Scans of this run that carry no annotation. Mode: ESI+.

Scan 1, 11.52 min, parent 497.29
[478.329,2],
[461.262,2],
[326.277,28],
[325.273,100],
[251.237,3],
[185.076,3],
[184.073,42],
[155.010,5],
[109.101,1],
[105.111,3],
[104.107,51],
[95.086,3],
[86.097,3],
[81.070,3]

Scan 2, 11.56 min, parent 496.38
[496.379,5],
[478.331,4],
[461.264,2],
[325.273,100],
[185.077,2],
[184.073,43],
[155.010,3],
[135.117,2],
[105.111,3],
[104.107,57],
[97.102,2],
[95.086,2],
[86.097,2],
[81.070,2]

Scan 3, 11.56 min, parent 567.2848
[567.286,26],
[550.274,34],
[549.358,4],
[549.273,100],
[89.060,5],
[80.949,4]

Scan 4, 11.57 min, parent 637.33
[637.331,42],
[594.370,12],
[549.800,3],
[483.328,12],
[357.057,12],
[355.320,19],
[312.261,16],
[311.257,100],
[283.018,65],
[265.009,5],
[176.992,20],
[155.009,5],
[133.086,4],
[92.107,14]

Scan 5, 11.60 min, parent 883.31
[227.126,2],
[226.121,12],
[219.092,2],
[214.004,2],
[210.099,16],
[209.096,100],
[194.073,7],
[191.085,2],
[182.105,3],
[181.101,36],
[166.078,19],
[165.070,13],
[141.068,2]

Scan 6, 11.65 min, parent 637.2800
[594.374,6],
[545.280,5],
[494.694,3],
[484.334,3],
[483.327,9],
[357.054,6],
[355.321,16],
[312.262,19],
[311.257,100],
[283.018,69],
[265.008,3],
[176.992,18],
[133.085,10],
[89.060,5]

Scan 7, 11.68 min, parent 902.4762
[772.269,15],
[771.269,61],
[770.266,100],
[756.726,3],
[702.341,3],
[605.271,6],
[344.411,3],
[260.145,3],
[216.841,4],
[91.891,3],
[68.066,3]

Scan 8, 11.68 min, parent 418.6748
[397.682,4],
[397.182,11],
[396.679,18],
[395.674,2],
[389.166,2],
[388.664,7],
[367.671,17],
[367.171,58],
[366.669,100],
[365.660,5],
[337.132,3],
[185.098,10],
[80.948,1],
[60.081,6]

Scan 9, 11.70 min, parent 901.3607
[901.355,5],
[771.269,35],
[770.266,100],
[769.271,26],
[768.269,8],
[744.285,5],
[92.107,1]

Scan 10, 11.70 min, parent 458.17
[414.133,35],
[413.133,27],
[403.126,61],
[402.127,93],
[394.121,27],
[393.121,52],
[373.171,12],
[362.665,6],
[362.164,27],
[361.662,76],
[353.158,31],
[352.657,100],
[338.660,13],
[224.164,19]

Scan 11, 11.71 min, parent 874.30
[771.158,2],
[699.674,2],
[227.125,2],
[226.122,9],
[219.092,2],
[210.099,16],
[209.096,100],
[194.073,9],
[191.085,7],
[182.105,7],
[181.101,35],
[167.081,3],
[166.077,23],
[165.070,12]

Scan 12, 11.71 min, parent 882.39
[768.299,100],
[767.296,59],
[750.289,44],
[724.311,94],
[723.306,81],
[722.297,74],
[721.291,43],
[584.179,50],
[583.176,58],
[411.092,92],
[410.089,91],
[313.231,68],
[312.229,64],
[209.096,96]

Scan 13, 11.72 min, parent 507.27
[507.272,25],
[490.328,10],
[314.275,7],
[313.273,28],
[201.112,2],
[196.007,3],
[195.003,81],
[184.073,100],
[176.992,6],
[168.078,2],
[109.102,2],
[104.107,69],
[95.086,3],
[86.097,2]

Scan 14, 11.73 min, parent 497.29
[478.329,3],
[326.276,23],
[325.273,100],
[251.236,3],
[233.226,2],
[185.076,3],
[184.073,33],
[155.010,5],
[121.101,3],
[105.110,3],
[104.107,50],
[95.086,2],
[92.107,2],
[86.097,3]

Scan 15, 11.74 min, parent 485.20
[485.199,50],
[449.266,3],
[399.161,6],
[381.152,7],
[314.277,23],
[313.273,100],
[313.126,7],
[299.109,2],
[295.115,10],
[281.100,2],
[209.079,2],
[155.010,4],
[109.101,4],
[95.086,4]

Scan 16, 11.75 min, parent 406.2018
[406.201,22],
[314.148,1],
[313.143,7],
[213.121,15],
[212.118,100],
[211.105,1],
[195.092,3],
[119.061,3],
[94.066,1],
[73.029,1]

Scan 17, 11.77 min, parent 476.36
[476.357,20],
[458.347,7],
[440.336,6],
[356.316,7],
[338.304,4],
[315.308,22],
[314.305,100],
[297.298,4],
[296.294,24],
[261.257,3],
[121.101,5],
[95.086,7],
[85.029,3],
[81.070,3]

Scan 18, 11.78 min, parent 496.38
[496.376,7],
[478.333,3],
[461.266,3],
[325.273,100],
[323.258,3],
[251.237,3],
[185.076,2],
[184.073,40],
[155.010,4],
[121.101,2],
[105.111,2],
[104.107,54],
[95.086,2],
[86.097,3]

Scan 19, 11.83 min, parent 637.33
[637.330,48],
[545.282,10],
[483.328,16],
[357.053,11],
[355.319,16],
[312.260,22],
[311.257,100],
[283.018,74],
[265.008,4],
[176.992,18],
[155.010,4],
[133.085,4],
[92.100,16],
[89.060,6]

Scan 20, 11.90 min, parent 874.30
[772.847,2],
[749.029,2],
[608.104,2],
[226.123,12],
[219.091,5],
[210.099,21],
[209.096,100],
[194.072,7],
[191.085,3],
[184.111,2],
[182.105,5],
[181.101,39],
[166.077,19],
[165.069,14]

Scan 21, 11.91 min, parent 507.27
[507.267,25],
[490.327,15],
[489.258,2],
[365.274,3],
[314.276,6],
[313.272,27],
[195.003,78],
[184.073,100],
[176.992,4],
[168.078,2],
[104.107,58],
[92.099,3],
[86.097,3],
[80.948,3]

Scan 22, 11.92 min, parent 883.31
[758.858,3],
[387.320,2],
[369.311,3],
[347.114,2],
[322.002,2],
[226.123,14],
[210.099,15],
[209.096,100],
[194.072,8],
[191.085,3],
[182.104,3],
[181.101,38],
[166.077,19],
[165.069,16]

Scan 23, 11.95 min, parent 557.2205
[557.219,100],
[472.188,4],
[471.182,21],
[454.175,4],
[453.172,21],
[386.151,4],
[385.146,24],
[368.140,6],
[367.135,42],
[299.109,27],
[282.102,2],
[281.099,42],
[213.073,8],
[195.062,12]

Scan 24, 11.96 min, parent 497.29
[478.327,3],
[461.266,2],
[326.277,22],
[325.273,100],
[221.033,2],
[185.077,2],
[184.073,34],
[155.010,5],
[105.111,4],
[104.107,46],
[95.086,3],
[86.097,3],
[81.070,2],
[69.070,2]

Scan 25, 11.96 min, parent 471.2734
[384.261,3],
[383.257,8],
[300.260,22],
[299.257,100],
[231.064,19],
[213.054,16],
[207.065,19],
[205.086,10],
[189.055,7],
[187.075,22],
[155.010,6],
[92.099,3],
[81.070,3],
[80.948,3]

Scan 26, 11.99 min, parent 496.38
[496.375,6],
[478.326,4],
[461.265,3],
[381.202,2],
[325.273,100],
[251.236,2],
[184.073,41],
[155.010,3],
[105.111,3],
[104.107,52],
[97.102,2],
[95.086,3],
[86.097,3],
[83.086,2]

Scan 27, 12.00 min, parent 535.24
[535.240,7],
[461.197,11],
[460.961,8],
[459.965,20],
[458.973,7],
[429.930,8],
[277.015,8],
[265.016,8],
[254.019,20],
[253.015,100],
[252.009,15],
[184.073,11],
[155.070,17],
[99.092,7]

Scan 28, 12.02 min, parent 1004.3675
[1004.368,100],
[1002.367,9],
[781.690,2],
[553.381,2],
[514.009,2],
[246.240,2],
[100.067,2],
[76.090,2]

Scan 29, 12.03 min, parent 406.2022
[406.202,23],
[314.147,2],
[313.145,10],
[213.121,15],
[212.118,100],
[195.092,4],
[177.906,1],
[119.060,1],
[94.066,2],
[89.060,2],
[80.948,2],
[73.029,4]

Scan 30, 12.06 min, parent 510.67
[510.669,3],
[493.345,2],
[492.344,6],
[483.175,2],
[482.675,4],
[482.176,2],
[481.677,3],
[339.288,2],
[308.258,2],
[185.076,6],
[184.073,100],
[105.110,3],
[104.107,45],
[86.097,3]

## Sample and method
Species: Theonella swinhoei
Mass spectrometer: Q Exactive
Preparation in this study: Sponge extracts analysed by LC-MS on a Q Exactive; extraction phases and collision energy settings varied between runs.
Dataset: Theonella swinhoei (white chemotype)
Accession: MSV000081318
